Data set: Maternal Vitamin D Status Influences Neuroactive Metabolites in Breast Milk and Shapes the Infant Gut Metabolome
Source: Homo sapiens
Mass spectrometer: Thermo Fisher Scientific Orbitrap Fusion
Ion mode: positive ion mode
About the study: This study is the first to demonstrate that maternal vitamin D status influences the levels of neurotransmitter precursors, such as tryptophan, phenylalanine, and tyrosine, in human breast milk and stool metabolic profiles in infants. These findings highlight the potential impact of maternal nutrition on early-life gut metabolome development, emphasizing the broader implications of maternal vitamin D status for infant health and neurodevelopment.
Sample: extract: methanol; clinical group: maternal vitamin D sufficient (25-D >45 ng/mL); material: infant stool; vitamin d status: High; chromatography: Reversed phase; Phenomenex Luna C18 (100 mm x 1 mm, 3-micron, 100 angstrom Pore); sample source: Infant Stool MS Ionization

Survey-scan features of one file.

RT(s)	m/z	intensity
2041	643.5871	6.1e4
2041	147.9311	5.6e4
2041	149.9308	5.1e4
2041	207.0176	4.8e4
2041	165.9910	4.4e4
2041	162.0761	3.8e4
2041	547.4392	3.8e4
2041	388.3422	2.7e4
2041	379.2386	2.5e4
2041	217.1047	2.4e4
2041	184.0016	2.3e4
2041	409.2715	1.9e4
2041	357.3016	1.8e4
2041	639.5556	1.5e4
2041	207.1241	1.5e4
2042	111.0203	1.2e5
2042	112.0181	4.5e4
2042	100.5101	2.8e4
2043	641.4783	2.7e4
2043	556.5016	2.0e4
2045	139.9879	1.0e5
2045	149.9308	3.9e4
2045	209.0130	1.7e4
2045	112.0180	2.8e4
2046	100.5100	3.1e4
2046	184.9856	2.9e4
2052	338.3419	1.1e5
2052	144.9822	6.8e4
2052	555.4981	5.0e4
2052	149.9308	4.6e4
2052	643.5870	4.6e4
2052	247.1667	3.3e4
2052	577.4799	3.1e4
2052	641.4782	3.0e4
2052	259.1905	2.7e4
2052	388.3422	2.5e4
2052	217.1047	2.3e4
2052	409.2716	1.8e4
2052	429.3727	1.8e4
2052	575.4644	1.5e4
2052	139.9879	1.2e5
2052	136.0216	1.1e5
2052	167.9865	1.7e4
2057	100.5100	4.3e4
2058	394.3010	7.7e4
2058	555.4981	6.4e4
2058	141.9833	6.4e4
2058	391.2842	5.4e4
2058	339.3452	4.2e4
2058	577.4801	4.1e4
2058	184.0015	2.5e4
2058	641.4781	2.4e4
2058	411.7973	1.6e4
2058	639.5559	1.6e4
2061	379.7399	1.5e4
2061	113.0168	1.5e4
2061	144.9822	7.4e4
2061	188.9577	5.9e4
2061	190.9574	5.5e4
2061	149.9308	5.3e4
2061	184.9856	4.0e4
2061	111.5220	1.8e4
2062	112.0180	9.3e4
2062	139.9879	8.5e4
2062	147.9311	5.8e4
2062	162.0761	4.0e4
2062	186.9810	1.8e4
2065	139.9879	1.1e5
2065	111.0208	2.0e4
2066	139.9879	1.0e5
2068	100.5100	5.0e4
2068	139.9879	1.2e5
2068	136.0217	9.8e4
2068	379.2387	2.9e4
2068	217.1047	2.1e4
2068	409.2716	1.8e4
2068	531.4081	1.6e4
2070	141.9833	5.9e4
2070	184.0016	2.6e4
2072	184.9856	5.4e4
2072	112.0180	1.0e5
2072	124.0870	9.9e4
2072	115.9641	3.2e4
2072	547.4394	3.1e4
2072	111.5220	2.7e4
2072	644.5900	2.4e4
2072	411.7974	1.8e4
2072	548.5037	1.6e4
2073	603.4824	4.8e4
2073	339.3452	2.6e4
2073	575.4643	1.6e4
2074	100.5100	5.8e4
2074	186.9810	2.5e4
2075	124.0870	7.6e4
2077	203.0811	6.7e4
2077	136.0216	1.2e5
2077	144.9821	7.5e4
2078	247.1666	3.0e4
2078	644.5899	2.5e4
2078	124.0870	1.0e5
2078	100.5100	6.5e4
2078	111.5220	3.3e4
2078	186.9810	2.3e4
2080	112.0180	1.0e5
2080	124.0870	1.0e5
2080	603.4925	3.3e4
2080	604.4860	2.3e4
2081	156.9907	5.6e4
2081	167.9864	2.3e4
2085	136.0216	1.2e5
2087	112.0182	7.2e4
2088	117.9595	1.7e4
2088	113.0168	2.1e4
2089	141.9833	1.0e5
2089	124.0872	6.2e4
2090	639.5553	1.7e4
2090	144.9821	9.4e4
2091	156.9907	7.2e4
2091	217.1047	2.9e4
2091	261.1308	2.8e4
2091	305.1570	2.6e4
2091	603.4919	4.1e4
2091	555.4977	3.3e4
2092	100.5100	1.0e5
2092	100.0139	1.8e4
2093	338.3417	1.3e5
2093	124.0869	1.2e5
2094	547.4388	4.9e4
2094	531.4074	2.1e4
2094	117.9595	5.0e4
2095	140.9957	2.5e4
2095	167.9864	1.3e5
2096	101.0106	1.8e4
2096	144.9824	9.8e4
2096	113.0168	8.8e4
2096	123.0404	7.4e4
2096	116.9719	6.3e4
2096	379.7393	5.2e4
2096	380.2361	5.0e4
2096	151.0353	2.3e4
2097	100.9568	1.7e4
2097	143.9809	8.8e4
2097	142.9836	3.6e4
2098	143.9968	5.8e4
2098	129.0546	2.8e4
2099	143.9809	1.2e5
2099	246.1614	1.1e5
2099	379.2382	1.1e5
2099	349.7386	7.5e4
2099	100.0139	5.9e4
2099	190.9573	5.1e4
2099	356.1365	3.7e4
2099	142.9867	3.6e4
2099	124.9644	3.0e4
2099	380.7372	3.0e4
2099	270.9195	2.9e4
2099	169.9840	2.8e4
2099	168.9805	2.2e4
2099	135.9702	2.1e4
2099	370.2519	2.1e4
2099	371.3007	2.1e4
2099	273.9168	2.1e4
2099	412.2982	1.9e4
2099	338.1637	1.7e4
2099	102.5086	1.6e4
2100	140.9617	1.0e5
2100	140.9957	7.5e4
2100	149.9308	4.7e4
2100	161.9696	4.2e4
2100	118.9674	3.5e4
2100	102.5356	3.3e4
2100	145.9805	3.0e4
2100	256.1455	2.9e4
2100	382.2972	2.7e4
2100	225.6481	2.6e4
2100	255.6495	1.9e4
2100	161.0647	1.6e4
2100	185.9833	1.5e4
2100	143.9589	5.1e4
2100	129.0546	3.6e4
2100	188.9786	3.5e4
2100	157.9885	3.2e4
2100	158.9723	2.4e4
2100	202.9961	2.2e4
2100	391.7849	2.0e4
2100	305.7289	1.9e4
2100	145.9544	1.7e4
2101	109.5217	1.1e5
2101	116.9719	8.7e4
2101	143.9968	8.4e4
2101	139.9910	2.0e4
2101	163.9651	1.9e4
2101	119.9571	1.9e4
2101	226.1550	1.9e4
2101	313.7098	1.6e4
2101	266.9380	1.6e4
2101	130.9774	1.6e4
2101	307.1898	1.5e4
2101	385.2799	7.9e4
2101	255.1478	7.7e4
